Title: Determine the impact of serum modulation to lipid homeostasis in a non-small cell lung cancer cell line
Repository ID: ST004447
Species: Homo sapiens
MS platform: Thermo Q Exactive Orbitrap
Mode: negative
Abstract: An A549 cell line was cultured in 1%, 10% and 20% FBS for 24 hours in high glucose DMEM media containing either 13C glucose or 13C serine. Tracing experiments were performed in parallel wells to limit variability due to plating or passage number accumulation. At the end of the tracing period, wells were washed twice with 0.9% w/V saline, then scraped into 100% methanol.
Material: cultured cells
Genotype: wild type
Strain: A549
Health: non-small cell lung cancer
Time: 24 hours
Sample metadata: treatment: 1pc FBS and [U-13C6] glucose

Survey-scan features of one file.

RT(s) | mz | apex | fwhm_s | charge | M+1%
1116 | 716.528 | 9.9e6 | 8 | 1 | 47
1116 | 1021.228 | 5.9e6 | 1001 | - | -
1116 | 1085.242 | 4.8e6 | 998 | - | -
1116 | 719.538 | 3.0e6 | 8 | 1 | 45
1116 | 759.575 | 1.9e6 | 6 | 1 | 40
1116 | 731.578 | 1.6e6 | 7 | 1 | 51
1116 | 727.565 | 1.1e6 | 7 | - | -
1116 | 726.561 | 8.2e5 | 8 | - | -
1116 | 857.610 | 6.7e5 | 11 | 1 | 49
1116 | 723.551 | 4.2e5 | 8 | - | -
1116 | 1035.243 | 3.8e5 | 997 | - | -
1116 | 745.625 | 3.1e5 | 6 | 1 | 52
1116 | 777.560 | 3.0e5 | 8 | - | -
1116 | 871.198 | 1.6e6 | 1000 | - | -
1116 | 728.568 | 1.0e6 | 8 | - | -
1116 | 725.558 | 5.8e5 | 8 | - | -
1116 | 763.586 | 3.4e5 | 6 | 1 | 56
1116 | 1024.210 | 3.2e5 | 136 | - | -
1116 | 741.612 | 3.1e5 | 8 | 1 | 65
1117 | 751.544 | 1.5e6 | 7 | 1 | 42
1117 | 784.517 | 5.4e5 | 8 | 1 | 42
1118 | 748.534 | 3.6e6 | 7 | 1 | 45
1118 | 742.544 | 1.7e7 | 7 | 1 | 45
1118 | 745.554 | 7.6e6 | 8 | 1 | 44
1118 | 724.533 | 2.3e6 | 9 | 1 | 42
1118 | 757.595 | 1.3e6 | 7 | 1 | 68
1118 | 756.591 | 1.1e6 | 6 | - | -
1118 | 755.588 | 1.0e6 | 7 | - | -
1118 | 754.584 | 9.5e5 | 6 | - | -
1118 | 810.533 | 8.5e5 | 7 | 1 | 61
1118 | 761.608 | 8.0e5 | 7 | - | -
1118 | 753.581 | 7.4e5 | 8 | - | -
1118 | 727.543 | 7.3e5 | 8 | 1 | 36
1118 | 751.573 | 5.0e5 | 6 | - | -
1118 | 763.614 | 3.4e5 | 7 | 1 | 46
1119 | 752.577 | 6.8e5 | 7 | - | -
1119 | 750.571 | 5.1e5 | 8 | - | -
1119 | 813.543 | 4.1e5 | 7 | 1 | 54
1119 | 880.615 | 3.3e5 | 12 | 1 | 56
1119 | 686.517 | 5.6e5 | 7 | 1 | 45
1119 | 703.162 | 3.2e5 | 1010 | - | -
1119 | 818.314 | 3.1e5 | 6 | 1 | 37
1119 | 792.582 | 2.7e5 | 11 | - | -
1120 | 935.211 | 1.3e6 | 995 | - | -
1121 | 893.200 | 8.4e6 | 1010 | - | -
1121 | 831.165 | 1.4e6 | 1009 | - | -
1121 | 223.028 | 7.7e5 | 91 | - | -
1121 | 792.561 | 7.6e5 | 10 | - | -
1121 | 680.160 | 5.0e5 | 1008 | - | -
1122 | 776.578 | 7.6e5 | 7 | - | -
1122 | 766.545 | 4.8e7 | 7 | 1 | 49
1122 | 771.561 | 2.3e6 | 6 | 1 | 42
1122 | 781.594 | 1.3e6 | 6 | 1 | 80
1122 | 780.591 | 1.2e6 | 6 | - | -
1122 | 778.585 | 1.2e6 | 6 | - | -
1122 | 779.588 | 1.1e6 | 6 | - | -
1122 | 785.608 | 8.2e5 | 6 | 1 | 28
1122 | 777.581 | 7.7e5 | 6 | - | -
1122 | 774.571 | 6.7e5 | 6 | 1 | 71
1122 | 791.561 | 4.1e5 | 11 | - | -
1123 | 834.533 | 3.0e6 | 7 | 1 | 48
1123 | 736.534 | 1.4e6 | 7 | 1 | 48
1123 | 793.565 | 4.8e5 | 10 | 1 | 44
1123 | 739.543 | 6.0e5 | 7 | 1 | 42
1123 | 902.522 | 3.2e5 | 8 | 1 | 47
1124 | 788.550 | 1.1e6 | 11 | 1 | 45
1124 | 856.615 | 6.4e5 | 25 | - | -
1124 | 808.187 | 5.0e5 | 999 | - | -
1124 | 704.141 | 4.0e5 | 1010 | - | -
1124 | 824.504 | 3.9e5 | 9 | 1 | 53
1124 | 832.168 | 3.7e5 | 1001 | - | -
1125 | 859.625 | 5.6e5 | 21 | 1 | 53
1125 | 873.646 | 7.8e5 | 9 | 1 | 53
1127 | 777.619 | 3.8e5 | 17 | - | -
1129 | 581.528 | 4.9e5 | 9 | 1 | 35
1130 | 785.592 | 9.0e5 | 7 | 1 | 48
1132 | 750.551 | 1.8e6 | 9 | 1 | 45
1132 | 753.561 | 7.6e5 | 9 | 1 | 43
1132 | 739.584 | 3.6e5 | 7 | 1 | 53
1133 | 724.534 | 2.9e6 | 7 | 1 | 43
1133 | 727.544 | 1.1e6 | 7 | 1 | 40
1136 | 774.551 | 4.8e6 | 7 | 1 | 50
1136 | 818.599 | 1.3e6 | 13 | 1 | 47
1136 | 842.539 | 3.5e5 | 6 | 1 | 50
1136 | 833.648 | 3.0e5 | 11 | 1 | 51
1136 | 777.561 | 2.3e6 | 6 | 1 | 48
1136 | 821.609 | 1.1e6 | 12 | 1 | 40
1136 | 844.615 | 5.6e5 | 12 | 1 | 50
1136 | 787.594 | 4.2e5 | 6 | - | -
1137 | 823.630 | 3.0e6 | 9 | 1 | 47
1137 | 847.625 | 5.1e5 | 12 | 1 | 51
1137 | 776.618 | 3.5e5 | 8 | - | -
1138 | 762.572 | 1.2e6 | 11 | 1 | 42
1138 | 772.605 | 4.0e5 | 9 | 1 | 59
1138 | 774.611 | 4.5e5 | 9 | - | -
1140 | 788.588 | 5.0e6 | 11 | 1 | 46
1140 | 856.577 | 3.8e5 | 10 | 1 | 47
1140 | 735.576 | 3.4e6 | 6 | 1 | 42
1140 | 814.603 | 1.8e6 | 11 | 1 | 45
1140 | 756.561 | 3.9e5 | 7 | 1 | 42
1142 | 730.544 | 1.4e6 | 7 | 1 | 43
1142 | 792.562 | 2.9e5 | 8 | - | -
1142 | 768.561 | 7.5e5 | 10 | 1 | 45
1142 | 904.295 | 5.8e5 | 5 | 1 | 37
1142 | 894.265 | 5.7e5 | 5 | 1 | 32
1142 | 838.604 | 5.4e5 | 11 | - | -
1142 | 921.285 | 4.9e5 | 5 | 1 | 39
1142 | 733.554 | 3.6e5 | 7 | 1 | 37
1142 | 633.622 | 2.7e5 | 8 | 1 | 44
1143 | 700.534 | 1.8e7 | 7 | 1 | 44
1143 | 703.543 | 4.9e6 | 7 | 1 | 40
1143 | 713.577 | 1.9e6 | 7 | 1 | 62
1143 | 717.590 | 1.4e6 | 7 | 1 | 36
1143 | 712.573 | 1.2e6 | 7 | - | -
1143 | 709.563 | 7.8e5 | 7 | - | -
1143 | 708.560 | 4.4e5 | 8 | - | -
1143 | 771.532 | 3.6e5 | 7 | 1 | 46
1143 | 721.604 | 3.2e5 | 7 | 1 | 33
1144 | 711.570 | 1.4e6 | 7 | - | -
1144 | 768.522 | 1.3e6 | 7 | 1 | 44
1144 | 707.556 | 4.7e5 | 7 | - | -
1144 | 794.538 | 3.5e5 | 8 | 1 | 41
1144 | 767.597 | 3.1e5 | 4 | 1 | 40
1144 | 839.608 | 2.9e5 | 12 | - | -
1144 | 725.617 | 2.7e5 | 7 | 1 | 47
1145 | 729.559 | 1.5e6 | 8 | 1 | 38
1145 | 710.567 | 7.3e5 | 8 | - | -
1145 | 726.549 | 5.1e6 | 8 | 1 | 45
1145 | 764.587 | 8.2e5 | 11 | 1 | 37
1145 | 789.671 | 4.0e5 | 11 | 1 | 44
1146 | 777.631 | 4.1e5 | 11 | 1 | 62
1146 | 781.644 | 3.8e5 | 12 | 1 | 37
1146 | 787.665 | 3.1e5 | 12 | 1 | 45
1146 | 775.624 | 2.8e5 | 11 | - | -
1147 | 809.667 | 4.0e5 | 15 | 1 | 37
1147 | 780.561 | 2.7e5 | 6 | 1 | 65
1148 | 803.647 | 9.9e5 | 14 | 1 | 55
1148 | 821.548 | 5.6e5 | 8 | 1 | 47
1148 | 802.644 | 4.7e5 | 13 | - | -
1148 | 779.638 | 4.3e5 | 12 | 1 | 49
1148 | 750.550 | 2.0e7 | 7 | 1 | 49
1148 | 753.560 | 7.8e6 | 7 | 1 | 43
1148 | 793.613 | 2.6e6 | 14 | 1 | 40
1148 | 765.601 | 1.4e6 | 6 | 1 | 44
1148 | 805.654 | 1.1e6 | 14 | 1 | 46
1148 | 763.594 | 1.1e6 | 7 | - | -
1148 | 769.614 | 8.9e5 | 6 | 1 | 30
1148 | 761.587 | 6.7e5 | 6 | 1 | 50
1148 | 799.634 | 4.3e5 | 14 | 1 | 77
1149 | 790.603 | 5.4e6 | 14 | 1 | 48
1149 | 816.619 | 1.5e6 | 13 | 1 | 49
1149 | 818.538 | 1.3e6 | 6 | 1 | 49
1149 | 759.581 | 3.6e5 | 6 | 1 | 57
1149 | 808.509 | 2.9e5 | 7 | 1 | 54
1149 | 801.640 | 7.3e5 | 14 | - | -
1150 | 858.592 | 3.9e5 | 14 | 1 | 50
1150 | 779.577 | 3.4e5 | 11 | 1 | 79
1150 | 797.627 | 2.7e5 | 13 | - | -
1150 | 776.566 | 6.2e5 | 9 | 1 | 51
1155 | 794.577 | 4.1e5 | 6 | 1 | 48
1155 | 840.620 | 3.2e5 | 14 | - | -
1155 | 633.576 | 5.7e5 | 5 | 1 | 37
1156 | 643.604 | 1.7e6 | 5 | 1 | 40
1156 | 768.561 | 2.8e6 | 6 | 1 | 50
1156 | 838.708 | 1.1e6 | 8 | 1 | 59
1157 | 757.583 | 3.1e5 | 6 | 1 | 40
1158 | 829.651 | 5.5e5 | 8 | 1 | 52
1159 | 837.703 | 3.2e5 | 9 | - | -
1159 | 858.631 | 1.7e6 | 9 | 1 | 52
1159 | 861.641 | 1.2e6 | 11 | 1 | 54
1159 | 806.598 | 8.2e5 | 10 | - | -
1159 | 809.609 | 6.4e5 | 9 | 1 | 49
1159 | 825.663 | 4.5e5 | 9 | 1 | 44
1159 | 833.689 | 4.5e5 | 8 | 1 | 44
1159 | 819.643 | 4.4e5 | 8 | 1 | 68
1159 | 831.682 | 3.7e5 | 9 | 1 | 60
1160 | 821.650 | 6.7e5 | 9 | 1 | 50
1160 | 875.688 | 2.8e5 | 15 | 1 | 52
1160 | 859.705 | 4.1e5 | 12 | 1 | 67
1160 | 829.676 | 2.8e5 | 10 | 1 | 66
1161 | 832.614 | 6.3e6 | 12 | 1 | 48
1161 | 847.665 | 2.5e6 | 11 | 1 | 61
1161 | 851.679 | 1.9e6 | 11 | 1 | 35
1161 | 844.655 | 1.2e6 | 12 | - | -
1161 | 843.652 | 1.1e6 | 12 | - | -
1161 | 842.648 | 7.7e5 | 11 | - | -
1161 | 841.645 | 7.4e5 | 11 | - | -
1161 | 900.603 | 4.8e5 | 12 | 1 | 52
1161 | 855.692 | 3.7e5 | 12 | 1 | 59
1161 | 822.585 | 3.6e5 | 11 | 1 | 49
1162 | 835.624 | 4.9e6 | 11 | 1 | 49
1162 | 845.658 | 1.8e6 | 11 | 1 | 84
1162 | 718.544 | 5.1e5 | 6 | 1 | 36
1162 | 863.718 | 4.1e5 | 12 | 1 | 42
1162 | 903.613 | 3.5e5 | 13 | - | -
1163 | 770.576 | 8.8e5 | 9 | 1 | 51
1163 | 861.712 | 4.9e5 | 11 | - | -
1163 | 773.586 | 3.8e5 | 7 | 1 | 50
1163 | 855.668 | 1.2e6 | 12 | 1 | 56
1164 | 754.594 | 7.5e5 | 7 | - | -
1165 | 747.570 | 4.2e6 | 6 | 1 | 41
1165 | 759.611 | 1.4e6 | 7 | - | -
1165 | 761.617 | 1.3e6 | 7 | 1 | 53
1165 | 758.607 | 1.2e6 | 7 | - | -
1165 | 756.601 | 1.1e6 | 6 | - | -
1165 | 755.597 | 7.3e5 | 7 | - | -
1165 | 753.590 | 4.7e5 | 6 | - | -
1165 | 744.560 | 1.7e7 | 7 | 1 | 47
1165 | 812.549 | 1.3e6 | 7 | 1 | 44
1165 | 757.604 | 1.1e6 | 7 | - | -
1165 | 760.614 | 1.1e6 | 7 | - | -
1165 | 752.587 | 5.4e5 | 6 | - | -
1165 | 765.631 | 4.0e5 | 6 | 1 | 42
1165 | 815.559 | 3.0e5 | 8 | 1 | 52
1166 | 776.566 | 5.6e5 | 6 | 1 | 49
1166 | 802.520 | 3.1e5 | 8 | 1 | 44
1167 | 752.566 | 1.6e6 | 8 | 1 | 45
1167 | 755.576 | 6.0e5 | 8 | 1 | 44
1169 | 714.549 | 7.9e5 | 8 | 1 | 45
1171 | 794.577 | 4.4e5 | 7 | 1 | 49
1177 | 906.644 | 2.7e5 | 5 | 1 | 48
1179 | 778.582 | 5.8e5 | 7 | 1 | 48
1181 | 755.577 | 5.0e5 | 6 | 1 | 43
1181 | 752.567 | 1.3e6 | 7 | 1 | 46
1181 | 609.561 | 1.1e6 | 7 | 1 | 38
1181 | 599.531 | 4.4e5 | 7 | 1 | 37
1182 | 873.679 | 2.9e5 | 11 | 1 | 51
1182 | 843.669 | 5.3e5 | 10 | 1 | 47
1190 | 741.609 | 4.1e5 | 7 | - | -
1190 | 742.612 | 3.4e5 | 7 | - | -
1190 | 728.565 | 6.8e6 | 7 | 1 | 47
1190 | 731.575 | 2.1e6 | 7 | 1 | 42
1190 | 743.615 | 5.7e5 | 7 | 1 | 54
1190 | 747.629 | 3.3e5 | 7 | 1 | 34
1190 | 739.602 | 3.2e5 | 7 | - | -
1190 | 740.605 | 2.9e5 | 7 | - | -
1190 | 876.696 | 2.7e5 | 6 | 1 | 50
1191 | 796.554 | 6.6e5 | 7 | 1 | 44
1193 | 816.620 | 1.2e6 | 14 | 1 | 50
1195 | 778.582 | 5.3e5 | 7 | 1 | 52
1196 | 844.660 | 6.7e5 | 5 | 1 | 52
1197 | 850.680 | 2.9e5 | 6 | - | -
1199 | 688.627 | 4.3e5 | 5 | 1 | 42
1200 | 671.636 | 3.8e6 | 5 | 1 | 42
1200 | 661.607 | 1.4e6 | 6 | 1 | 39
1200 | 670.630 | 2.8e5 | 6 | - | -
1201 | 792.619 | 2.7e5 | 14 | - | -
1202 | 866.740 | 1.3e6 | 10 | 1 | 54
1202 | 861.697 | 1.1e6 | 9 | 1 | 47
1202 | 818.635 | 7.2e5 | 13 | 1 | 51
1202 | 821.644 | 4.2e5 | 18 | 1 | 50
1202 | 867.718 | 4.2e5 | 9 | - | -
1203 | 857.684 | 1.2e7 | 11 | 1 | 54
1203 | 925.672 | 1.2e6 | 10 | 1 | 55
1203 | 865.710 | 3.6e5 | 10 | 1 | 51
1203 | 847.655 | 8.2e5 | 11 | 1 | 53
1203 | 873.737 | 4.5e5 | 10 | 1 | 48
1204 | 869.724 | 5.0e5 | 9 | 1 | 59
1211 | 899.655 | 3.1e5 | 11 | 1 | 59
1212 | 831.667 | 3.2e6 | 11 | 1 | 53
1218 | 864.695 | 2.7e5 | 6 | 1 | 46
1221 | 859.699 | 1.7e6 | 10 | 1 | 50
1227 | 627.563 | 3.8e5 | 7 | 1 | 41
1227 | 637.592 | 9.1e5 | 7 | 1 | 38
1230 | 833.683 | 5.4e5 | 11 | 1 | 54
1232 | 756.598 | 3.2e5 | 9 | 1 | 46
1236 | 845.684 | 6.7e5 | 13 | 1 | 52
1237 | 875.695 | 7.7e5 | 11 | 1 | 51
1237 | 872.693 | 4.2e6 | 6 | 1 | 53
1237 | 878.712 | 1.8e6 | 6 | 1 | 49
1237 | 862.663 | 8.6e5 | 5 | 1 | 52
1237 | 882.726 | 7.3e5 | 6 | 1 | 47
1237 | 826.685 | 5.0e5 | 6 | 1 | 54
1237 | 894.766 | 4.2e5 | 5 | 1 | 56
1237 | 890.753 | 4.0e5 | 5 | 1 | 51
1237 | 886.739 | 3.5e5 | 6 | 1 | 46
1238 | 940.681 | 4.4e5 | 6 | 1 | 52
1238 | 868.683 | 3.8e5 | 6 | 1 | 51
1240 | 689.640 | 2.3e6 | 6 | 1 | 43
1240 | 698.662 | 3.8e5 | 5 | - | -
1241 | 699.669 | 6.0e6 | 5 | 1 | 45
1241 | 716.659 | 8.3e5 | 6 | 1 | 39
1242 | 692.625 | 8.2e5 | 5 | 1 | 48
1243 | 682.596 | 3.6e5 | 6 | 1 | 47
1248 | 856.697 | 6.6e5 | 5 | 1 | 53
1248 | 866.731 | 3.0e5 | 6 | - | -
1249 | 862.717 | 4.8e5 | 6 | - | -
1249 | 864.720 | 3.2e5 | 15 | - | -
1251 | 885.715 | 4.7e5 | 11 | 1 | 61
1256 | 927.688 | 5.6e5 | 14 | - | -
1256 | 877.760 | 3.2e5 | 12 | - | -
1256 | 859.700 | 5.6e6 | 12 | 1 | 56
1256 | 865.719 | 3.7e5 | 14 | - | -
1256 | 875.753 | 3.7e5 | 12 | - | -
1257 | 849.671 | 5.0e5 | 14 | 1 | 55
1258 | 863.713 | 4.7e5 | 12 | - | -
1258 | 873.746 | 3.3e5 | 12 | 1 | 62
1258 | 871.740 | 3.1e5 | 11 | - | -
1258 | 928.691 | 2.9e5 | 14 | - | -
1268 | 710.635 | 2.7e5 | 5 | 1 | 46
1277 | 609.597 | 5.8e5 | 5 | 1 | 35
1286 | 828.656 | 3.1e5 | 8 | 1 | 55
1287 | 694.641 | 7.5e5 | 6 | 1 | 48
1287 | 684.611 | 3.3e5 | 6 | 1 | 46
1287 | 708.687 | 3.2e5 | 5 | 1 | 46
1287 | 712.701 | 3.1e5 | 5 | 1 | 46
1287 | 698.655 | 2.9e5 | 5 | 1 | 43
1377 | 563.102 | 3.7e5 | 228 | 1 | 20
1380 | 757.141 | 3.1e5 | 229 | - | -
1380 | 627.116 | 7.4e5 | 227 | - | -
1468 | 511.097 | 7.9e5 | 1035 | - | -
1471 | 701.158 | 1.2e7 | 1049 | 1 | 24
1471 | 637.145 | 1.1e7 | 1074 | - | -
1471 | 765.173 | 1.1e7 | 1040 | 1 | 26
1471 | 957.214 | 7.1e6 | 1010 | 1 | 30
1471 | 894.203 | 2.4e6 | 1008 | - | -
1471 | 743.170 | 2.0e6 | 1009 | - | -
1471 | 1022.231 | 2.0e6 | 998 | - | -
1471 | 615.143 | 1.9e6 | 1010 | 1 | 23
1471 | 807.184 | 1.8e6 | 1001 | - | -
1471 | 551.128 | 1.5e6 | 1022 | 1 | 19
1471 | 575.110 | 1.3e6 | 1042 | - | -
1471 | 665.140 | 3.0e5 | 1012 | - | -
1471 | 829.186 | 9.6e6 | 1024 | 1 | 28
1471 | 679.157 | 2.1e6 | 1009 | - | -
1471 | 639.124 | 1.7e6 | 1029 | - | -
1472 | 793.204 | 6.9e5 | 1004 | - | -
1472 | 843.202 | 5.9e5 | 1007 | - | -
1472 | 729.154 | 2.8e5 | 1008 | - | -
1473 | 857.218 | 6.1e5 | 999 | - | -
1479 | 827.170 | 5.1e5 | 1024 | - | -
1543 | 601.162 | 5.1e5 | 1025 | - | -
1547 | 665.176 | 6.7e5 | 1013 | - | -
1620 | 779.188 | 6.4e5 | 1010 | - | -
1621 | 763.157 | 5.2e5 | 1020 | - | -
1712 | 510.121 | 4.7e5 | 985 | - | -
1719 | 715.174 | 7.1e5 | 1023 | - | -
1726 | 621.113 | 2.7e5 | 1046 | - | -
1729 | 685.127 | 3.0e5 | 1043 | - | -
1731 | 311.169 | 9.9e5 | 892 | - | -
1731 | 651.160 | 6.4e5 | 1023 | - | -
1734 | 509.117 | 2.8e6 | 1074 | - | -
1734 | 638.148 | 2.4e6 | 1036 | - | -
1734 | 505.123 | 2.9e5 | 1016 | - | -
1736 | 569.136 | 3.6e5 | 1009 | - | -
1738 | 325.185 | 1.2e6 | 891 | - | -
1739 | 729.190 | 7.3e5 | 1009 | - | -
1754 | 574.134 | 1.5e6 | 1056 | - | -
1767 | 339.200 | 3.7e5 | 878 | - | -
1778 | 573.131 | 7.8e6 | 1081 | - | -
1778 | 487.116 | 6.3e5 | 1026 | - | -
1834 | 699.143 | 4.6e5 | 1036 | - | -
1839 | 587.147 | 4.9e5 | 1028 | - | -
1850 | 297.153 | 3.9e5 | 843 | - | -
1871 | 1103.237 | 2.8e5 | 617 | - | -
1924 | 1167.250 | 2.8e5 | 618 | - | -
1926 | 635.129 | 3.7e5 | 1027 | - | -
1939 | 1166.245 | 6.9e5 | 618 | - | -
1943 | 885.150 | 3.1e5 | 617 | - | -
2005 | 1102.232 | 7.3e5 | 617 | - | -
2005 | 1039.222 | 2.9e5 | 575 | - | -
2013 | 1140.229 | 3.8e5 | 615 | - | -
2016 | 669.127 | 3.4e5 | 542 | - | -
2017 | 861.169 | 3.3e5 | 581 | - | -
2024 | 1038.218 | 8.0e5 | 618 | - | -
2024 | 629.095 | 3.9e5 | 616 | - | -
2027 | 605.113 | 2.9e5 | 468 | - | -
2029 | 884.174 | 4.0e5 | 487 | - | -
2029 | 797.155 | 3.6e5 | 574 | - | -
2029 | 974.205 | 8.7e5 | 616 | - | -
2029 | 563.102 | 5.6e5 | 431 | - | -
2029 | 629.113 | 3.1e5 | 430 | - | -
2029 | 925.182 | 3.0e5 | 617 | - | -
2029 | 989.197 | 2.8e5 | 617 | - | -
2029 | 911.195 | 2.7e5 | 469 | 1 | 18
2031 | 782.163 | 9.7e5 | 469 | - | -
2032 | 1011.199 | 1.2e6 | 469 | 1 | 31
2032 | 627.116 | 1.1e6 | 432 | - | -
2032 | 1075.213 | 1.0e6 | 616 | 1 | 36
2032 | 654.135 | 5.7e5 | 466 | - | -
2032 | 757.141 | 4.2e5 | 430 | - | -
2032 | 693.127 | 4.2e5 | 394 | - | -
2032 | 975.209 | 2.8e5 | 584 | - | -
2033 | 1139.226 | 9.1e5 | 616 | - | -
2033 | 733.141 | 3.8e5 | 467 | - | -
2034 | 691.130 | 1.4e6 | 466 | - | -
2034 | 846.177 | 9.6e5 | 548 | - | -
2034 | 885.169 | 3.7e5 | 465 | - | -
2035 | 910.190 | 9.2e5 | 616 | - | -
2037 | 692.133 | 3.1e5 | 433 | - | -
2040 | 295.050 | 3.1e5 | 79 | - | -
2043 | 755.144 | 1.6e6 | 432 | - | -
2043 | 949.183 | 3.2e5 | 344 | - | -
2044 | 883.171 | 1.4e6 | 466 | - | -
2044 | 718.149 | 8.4e5 | 469 | - | -
2049 | 757.123 | 4.5e5 | 617 | - | -
2049 | 947.186 | 1.3e6 | 542 | 1 | 30
2052 | 821.155 | 4.0e5 | 433 | - | -
2052 | 756.147 | 3.6e5 | 466 | - | -
2055 | 819.157 | 1.6e6 | 465 | 1 | 25
